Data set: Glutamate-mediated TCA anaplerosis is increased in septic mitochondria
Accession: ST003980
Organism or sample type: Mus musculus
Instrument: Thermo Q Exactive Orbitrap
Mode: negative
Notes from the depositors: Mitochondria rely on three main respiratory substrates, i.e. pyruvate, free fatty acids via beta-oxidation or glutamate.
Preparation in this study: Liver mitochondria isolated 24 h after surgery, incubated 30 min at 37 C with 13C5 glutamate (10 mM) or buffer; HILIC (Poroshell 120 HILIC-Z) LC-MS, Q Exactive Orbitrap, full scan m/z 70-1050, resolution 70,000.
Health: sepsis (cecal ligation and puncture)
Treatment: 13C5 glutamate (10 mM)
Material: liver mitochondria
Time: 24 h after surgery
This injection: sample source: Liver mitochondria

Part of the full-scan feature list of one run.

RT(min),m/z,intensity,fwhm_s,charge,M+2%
16.98,159.103,3.5e6,8,-,-
17.05,121.030,2.1e6,17,-,-
17.05,172.098,8.6e5,40,1,-
17.05,155.072,4.6e5,34,-,-
17.06,111.082,1.0e6,28,-,-
17.07,103.040,3.8e6,5,-,-
17.07,119.035,2.2e5,3,-,-
17.10,127.077,2.9e5,39,-,-
17.16,103.040,4.1e6,7,-,-
17.17,325.176,7.5e5,30,1,-
17.18,87.045,5.3e6,4,-,-
17.21,199.182,2.3e5,15,-,-
17.27,334.124,2.6e5,12,1,-
17.30,103.040,4.2e6,7,-,-
17.30,320.163,2.8e5,13,1,-
17.30,119.035,2.8e5,13,-,-
17.35,385.247,4.4e5,14,-,-
17.35,328.225,2.2e5,24,-,-
17.37,87.045,5.0e6,4,-,-
17.37,145.087,2.0e6,2,-,-
17.41,145.087,2.1e6,5,-,-
17.41,119.035,2.2e5,6,-,-
17.59,119.035,2.3e5,7,-,-
17.69,103.040,3.7e6,11,-,-
17.70,142.124,5.3e5,50,-,-
17.70,288.183,2.4e5,80,-,-
17.71,159.099,3.6e5,3,-,-
17.76,119.035,2.3e5,4,-,-
17.79,159.100,5.2e5,8,-,-
17.80,115.921,4.7e5,2,-,-
17.82,145.087,9.9e5,4,-,-
17.82,285.133,2.8e5,15,-,-
17.83,323.110,9.3e5,40,-,-
17.83,119.035,2.7e5,8,-,-
17.88,127.015,9.7e5,14,-,-
17.88,115.921,5.1e5,6,-,-
17.89,159.100,5.8e5,15,-,-
17.89,159.107,5.5e5,6,-,-
17.92,103.040,3.3e6,3,-,-
17.93,75.009,7.7e5,3,-,-
18.01,75.009,7.7e5,5,-,-
18.02,103.040,3.6e6,6,-,-
18.04,103.040,3.4e6,4,-,-
18.06,295.113,1.3e6,11,1,5
18.06,75.009,6.4e5,3,-,-
18.06,287.243,4.1e5,43,-,-
18.06,372.215,2.2e5,12,1,-
18.07,127.015,8.1e5,3,-,-
18.10,319.214,7.6e5,15,1,-
18.11,96.960,6.0e5,7,-,-
18.12,341.196,2.6e6,15,1,2
18.13,286.240,2.3e6,44,-,-
18.13,159.106,8.1e5,8,1,89
18.13,75.009,6.7e5,4,-,-
18.17,96.960,5.0e5,2,-,-
18.17,423.199,4.8e5,16,-,-
18.19,115.921,4.8e5,8,-,-
18.19,155.072,4.1e5,34,-,-
18.19,159.100,7.6e5,9,1,-
18.19,75.009,7.0e5,4,-,-
18.20,127.015,8.1e5,8,-,-
18.23,145.087,2.4e6,13,-,-
18.23,159.107,5.5e5,8,-,-
18.26,127.015,8.3e5,3,-,-
18.26,89.025,6.9e5,9,-,-
18.27,115.921,5.3e5,6,-,-
18.27,119.035,2.3e5,10,-,-
18.37,127.015,8.5e5,7,-,-
18.38,160.106,4.0e6,2,-,-
18.38,103.040,3.7e6,7,-,-
18.43,159.107,2.5e5,7,-,-
18.55,103.040,3.8e6,8,-,-
18.55,174.060,4.6e5,10,-,-
18.56,295.113,1.0e6,10,1,5
18.56,344.220,3.2e5,11,1,-
18.58,146.091,8.6e5,29,-,-
18.58,227.091,7.7e5,17,-,-
18.58,73.030,5.4e5,41,-,-
18.58,316.168,4.7e5,11,-,-
18.58,119.035,2.5e5,15,-,-
18.62,103.040,3.2e6,4,-,-
18.64,87.045,5.1e6,2,-,-
18.65,227.091,8.2e5,17,1,-
18.72,103.040,3.7e6,2,-,-
18.72,263.141,2.7e6,10,1,1
18.75,324.115,3.6e5,11,-,-
18.75,319.098,2.7e5,12,1,-
18.76,103.040,4.2e6,7,-,-
18.76,121.030,1.2e6,179,-,-
18.77,165.020,1.3e6,14,-,-
18.81,103.040,4.6e6,10,-,-
18.81,119.035,2.7e5,9,-,-
18.91,144.067,3.9e5,51,-,-
18.92,372.216,3.7e5,10,1,-
18.92,344.220,2.9e5,13,-,-
18.94,399.263,3.3e5,10,1,-
18.97,371.231,3.3e5,11,1,-
18.99,119.035,2.4e5,4,-,-
19.02,394.248,2.6e5,14,1,-
19.07,174.114,5.0e5,54,-,-
19.07,119.035,2.4e5,7,-,-
19.10,150.002,5.5e5,44,1,-
19.15,441.164,2.4e5,10,-,-
19.16,359.160,1.5e6,9,1,-
19.16,532.249,3.0e5,9,2,-
19.16,362.210,2.6e5,24,1,-
19.17,316.168,2.3e6,9,1,1
19.17,398.171,2.7e5,9,1,-
19.20,354.241,2.8e5,9,1,-
19.21,145.087,2.3e6,11,-,-
19.21,113.022,5.9e5,55,-,-
19.25,328.225,2.5e5,14,-,-
19.25,364.189,2.5e5,14,1,-
19.28,358.236,2.8e5,17,-,-
19.29,175.098,2.5e6,17,1,-
19.29,131.072,2.5e5,34,-,-
19.29,388.225,2.3e5,6,-,-
19.29,358.200,2.2e5,8,1,-
19.30,342.241,1.0e6,11,-,-
19.32,378.205,4.1e5,14,1,-
19.33,103.040,5.1e6,15,-,-
19.36,359.160,1.3e6,9,-,-
19.36,241.193,3.3e5,8,1,-
19.36,345.277,2.5e5,11,1,-
19.36,99.007,2.1e5,55,-,-
19.37,374.214,3.7e5,10,-,-
19.37,415.320,2.9e5,9,1,-
19.37,356.257,2.9e5,8,1,-
19.37,441.164,2.7e5,9,1,-
19.37,246.982,2.3e5,44,-,-
19.37,285.256,2.3e5,10,1,-
19.37,388.229,2.1e5,8,1,-
19.38,227.177,3.1e5,10,-,-
19.39,181.010,3.6e5,42,-,-
19.40,350.152,3.7e5,18,1,-
19.40,330.184,2.6e5,9,-,-
19.41,345.017,5.8e5,18,1,-
19.41,156.991,2.3e5,57,-,-
19.42,223.021,3.1e6,123,1,-
19.42,305.024,2.1e6,55,1,-
19.42,387.028,9.6e5,47,1,-
19.42,263.014,5.4e5,31,-,-
19.42,209.005,2.3e5,65,-,-
19.43,127.002,1.5e6,125,1,-
19.43,469.031,2.3e5,38,-,-
19.44,283.030,2.6e6,16,1,14
19.44,203.024,1.5e6,18,-,-
19.44,365.033,1.3e6,14,-,-
19.44,447.037,5.0e5,13,1,-
19.45,325.018,2.3e5,21,-,-
19.46,159.067,3.1e5,19,-,-
19.46,383.119,3.0e5,16,-,-
19.49,229.058,3.5e5,16,1,14
19.49,300.011,2.2e5,21,1,-
19.50,202.027,1.3e6,17,1,7
19.50,111.082,1.1e6,21,1,-
19.50,155.072,4.0e5,35,1,-
19.50,174.993,3.3e5,26,-,-
19.50,301.115,2.4e5,19,-,-
19.51,245.035,3.3e5,23,-,-
19.51,189.980,2.7e5,19,-,-
19.51,339.000,2.5e5,22,-,-
19.51,359.016,2.5e5,14,-,-
19.51,185.031,2.4e5,17,-,-
19.52,299.007,2.3e6,23,-,-
19.52,381.011,1.4e6,21,1,-
19.52,189.009,1.1e6,24,1,-
19.52,237.075,5.5e5,15,1,-
19.52,187.011,4.8e5,16,-,-
19.52,317.093,4.5e5,25,1,-
19.53,715.400,5.4e5,11,1,-
19.53,261.030,3.3e5,23,-,-
19.54,463.014,4.0e5,23,1,-
19.54,399.097,2.4e5,26,1,-
19.57,202.988,6.2e5,23,-,-
19.57,220.997,2.4e5,26,-,-
19.70,267.047,2.3e5,87,-,-
19.72,93.035,7.2e5,15,-,-
19.73,296.185,3.9e5,100,1,-
19.76,170.083,1.2e6,18,-,-
19.76,137.025,9.9e5,14,-,-
19.76,356.257,4.0e5,19,-,-
19.76,240.125,2.7e5,17,1,-
19.80,127.077,6.6e5,14,1,-
19.82,185.044,1.3e6,119,-,-
19.82,171.067,1.0e6,12,1,-
19.88,119.035,2.3e5,8,-,-
19.89,116.929,6.0e5,178,-,-
19.94,127.015,1.3e6,191,-,-
19.94,89.025,8.7e5,199,-,-
19.94,105.038,8.1e5,227,-,-
19.94,126.905,4.6e5,144,-,-
19.94,197.096,2.5e5,54,-,-
19.97,96.960,2.0e6,132,-,-
19.98,115.040,3.2e5,217,-,-
19.99,103.040,5.1e6,2,-,-
20.04,119.035,2.6e5,7,-,-
20.04,130.945,2.4e5,131,-,-
20.13,311.141,2.0e6,14,1,1
20.14,200.946,3.7e5,111,-,-
20.15,169.049,4.7e5,130,1,-
20.16,221.140,6.3e5,80,-,-
20.18,215.185,4.9e5,142,-,-
20.26,169.088,3.8e5,34,-,-
20.32,214.182,3.7e6,99,-,-
20.32,241.074,4.7e5,9,-,-
20.32,183.103,4.1e5,15,-,-
20.33,172.098,7.1e5,98,-,-
20.34,173.082,3.0e5,100,-,-
20.38,227.091,7.7e5,121,-,-
20.38,282.949,2.3e5,104,-,-
20.39,321.229,3.6e5,72,-,-
20.41,144.103,8.3e5,57,1,-
20.43,203.130,1.1e6,91,-,-
20.46,145.087,3.1e6,55,-,-
20.47,244.156,3.2e6,13,1,-
20.48,75.009,9.2e5,202,-,-
20.48,326.160,3.0e5,11,1,-
20.62,228.198,2.8e5,138,-,-
20.63,390.172,4.4e5,12,1,-
20.64,404.188,4.9e5,11,1,-
20.66,119.035,2.2e5,4,-,-
20.67,198.114,1.9e6,12,1,-
20.70,187.098,2.2e6,4,-,-
20.72,300.219,3.3e5,16,-,-
20.75,686.142,2.2e6,8,1,4
20.76,187.098,3.6e6,4,-,-
20.76,708.124,6.7e5,8,1,-
20.79,187.098,4.2e6,2,1,1
20.79,209.080,1.9e6,11,1,-
20.79,291.084,4.2e5,11,1,-
20.81,125.098,6.7e5,42,1,-
20.83,151.077,2.5e5,11,-,-
20.93,110.976,2.3e6,110,-,-
20.95,411.397,4.0e5,18,1,-
20.98,335.110,5.8e5,19,1,-
21.00,378.205,2.5e5,12,-,-
21.01,253.107,2.6e6,19,1,-
21.01,285.133,8.3e5,24,1,-
21.02,135.046,4.1e6,2,-,-
21.02,193.085,7.4e5,19,-,-
21.04,110.976,2.3e6,36,-,-
21.04,113.098,3.0e5,13,-,-
21.04,209.068,2.6e5,101,-,-
21.05,183.103,3.0e5,14,-,-
21.06,256.229,1.1e6,18,1,-
21.06,186.114,6.2e5,15,-,-
21.07,217.049,1.6e6,8,1,-
21.09,141.092,1.8e6,69,-,-
21.12,165.980,2.8e5,13,-,-
21.13,244.156,9.6e5,12,1,-
21.15,280.160,3.4e5,131,-,-
21.16,386.231,2.5e5,11,1,-
21.19,287.243,2.7e5,115,-,-
21.21,269.089,3.4e5,114,-,-
21.25,173.119,2.8e5,9,-,-
21.30,103.040,4.9e6,12,-,-
21.30,168.067,3.0e5,42,-,-
21.30,173.130,2.1e5,152,-,-
21.38,125.061,2.6e5,27,-,-
21.39,214.146,2.6e5,12,1,-
21.41,784.149,2.7e5,6,1,-
21.42,339.303,9.3e5,33,1,-
21.42,375.280,2.7e5,29,1,-
21.44,399.324,1.4e6,30,1,4
21.44,357.313,3.7e5,16,1,-
21.48,103.040,4.6e6,4,-,-
21.49,139.077,8.7e5,12,1,-
21.49,197.119,8.6e5,15,1,-
21.50,103.040,4.6e6,11,-,-
21.53,227.130,2.4e5,13,1,-
21.55,499.414,7.9e5,20,1,6
21.64,127.015,7.3e5,5,-,-
21.64,728.152,4.8e5,7,1,-
21.64,285.133,4.6e5,27,-,-
21.65,405.113,3.3e5,20,-,-
21.66,323.110,1.2e6,17,-,-
21.66,170.083,5.2e5,27,-,-
21.68,145.087,1.2e6,4,-,-
21.70,319.214,4.8e6,10,1,1
21.71,523.288,1.5e6,10,1,5
21.71,423.199,8.8e5,13,1,-
21.71,88.049,8.3e5,7,-,-
21.71,217.062,4.3e5,14,-,-
21.71,160.109,2.7e5,5,-,-
21.72,127.015,6.8e5,5,-,-
21.72,705.379,3.7e5,8,1,8
21.72,605.291,2.7e5,10,1,-
21.74,244.081,7.6e5,22,1,-
21.75,121.030,7.2e5,10,-,-
21.76,159.107,9.8e5,12,-,-
21.87,245.097,8.4e5,10,1,-
21.94,184.098,5.9e5,11,1,-
21.95,145.087,2.3e6,75,1,-
21.95,186.114,9.3e5,15,1,-
21.95,256.120,3.3e5,8,-,-
22.00,103.040,3.8e6,12,-,-
22.00,115.077,3.9e5,11,-,-
22.13,139.077,5.4e5,17,-,-
22.13,197.119,5.0e5,17,1,-
22.13,201.114,2.2e5,11,1,-
22.18,214.146,2.4e5,16,-,-
22.19,517.424,4.8e5,18,1,-
22.20,357.313,2.2e6,16,1,3
22.20,207.013,1.0e6,8,1,-
22.23,103.040,3.9e6,4,-,-
22.24,158.119,7.7e5,63,-,-
22.25,103.040,4.3e6,7,-,-
22.25,218.141,8.4e5,69,-,-
22.30,159.107,2.4e5,8,-,-
22.35,210.151,5.2e6,18,1,1
22.38,208.135,2.8e5,15,-,-
22.40,144.103,3.9e5,19,-,-
22.42,240.161,2.6e5,10,1,-
22.45,228.161,7.6e5,11,1,-
22.45,216.125,4.6e5,7,1,-
22.45,244.156,3.8e5,25,1,-
22.45,242.177,2.4e5,11,-,-
22.46,173.082,4.6e6,8,1,1
22.46,255.086,1.2e6,8,1,-
22.46,127.015,1.1e6,83,-,-
22.46,122.025,9.5e5,497,-,-
22.46,121.030,9.0e5,187,-,-
22.46,89.025,7.4e5,198,-,-
22.46,75.009,7.4e5,187,-,-
22.46,85.030,3.7e5,10,-,-
22.46,119.035,2.2e5,13,-,-
22.46,99.009,2.2e5,145,-,-
22.48,337.089,2.2e5,9,1,-
22.50,103.040,4.3e6,2,-,-
22.56,317.155,2.5e5,8,1,-
22.58,294.133,3.2e5,8,1,-
22.59,128.108,1.1e6,10,-,-
22.59,159.107,2.4e5,5,-,-
22.59,170.119,2.2e5,23,-,-
22.60,103.040,4.1e6,3,-,-
22.60,264.138,3.0e5,11,-,-
22.60,274.167,2.1e5,13,-,-
22.62,288.183,4.1e6,12,1,1
22.62,388.272,5.2e5,13,1,-
22.63,198.114,3.9e5,11,1,-
22.67,370.273,2.4e5,12,1,-
22.68,173.119,2.3e5,9,-,-
22.72,279.082,1.9e6,6,1,4
22.74,280.160,3.0e5,51,-,-
22.83,103.040,4.3e6,4,-,-
22.85,240.125,1.0e6,8,1,-
22.86,548.340,2.3e5,11,1,-
22.88,448.251,2.4e5,9,-,-
22.89,388.229,4.1e5,12,1,-
22.91,201.114,5.6e5,9,1,-
22.92,284.224,9.8e5,15,1,-
22.92,159.107,2.3e5,5,-,-
22.93,357.313,4.5e6,15,-,-
22.93,517.424,7.6e5,14,-,-
22.96,314.235,3.7e5,9,1,-
22.96,174.114,2.3e5,124,-,-
22.98,168.990,3.7e6,2,-,-
22.98,223.021,1.7e6,72,-,-
22.98,358.317,9.7e5,15,1,-
22.98,242.141,4.4e5,10,1,-
22.98,393.290,3.5e5,13,1,33
22.98,159.107,2.2e5,3,-,-
22.99,518.428,2.4e5,14,-,-
23.03,154.088,1.5e6,9,1,-
23.03,201.125,1.2e6,6,-,-
23.03,321.045,2.6e5,6,1,-
23.07,146.988,9.1e5,8,-,-
23.07,458.990,2.4e5,7,-,-
23.08,426.968,3.7e6,5,1,-
23.08,294.983,3.2e6,7,1,-
23.08,169.993,2.4e6,8,-,-
23.08,201.125,1.1e6,6,1,-
23.08,448.949,8.7e5,5,1,-
23.08,168.994,4.7e5,8,-,-
23.08,395.073,3.1e5,7,-,-
23.08,101.002,2.7e5,8,-,-
23.08,556.120,2.2e5,4,-,-
23.08,376.987,8.8e5,6,1,-
23.08,86.061,2.6e5,28,-,-
23.11,209.167,5.2e6,5,-,-
23.11,270.245,3.5e6,6,-,-
23.11,196.135,1.7e6,4,-,-
23.16,229.145,2.4e5,15,-,-
23.19,196.135,2.6e6,10,1,-
23.23,369.277,4.7e5,12,1,-
23.23,191.156,3.6e5,12,-,-
23.23,352.248,3.1e5,14,1,-
23.24,226.146,3.0e6,12,1,-
23.24,274.203,6.1e5,13,1,-
23.24,142.124,4.5e5,15,-,-
23.27,182.083,2.5e5,9,-,-
23.32,232.045,4.9e6,9,1,4
23.33,210.134,2.2e5,9,-,-
23.36,209.130,1.8e6,10,-,-
23.38,185.130,2.9e5,11,1,-
23.40,185.119,5.5e5,13,-,-
23.41,228.161,2.1e6,8,1,-
23.43,284.224,5.8e5,15,1,-
23.44,171.103,1.3e6,105,-,-
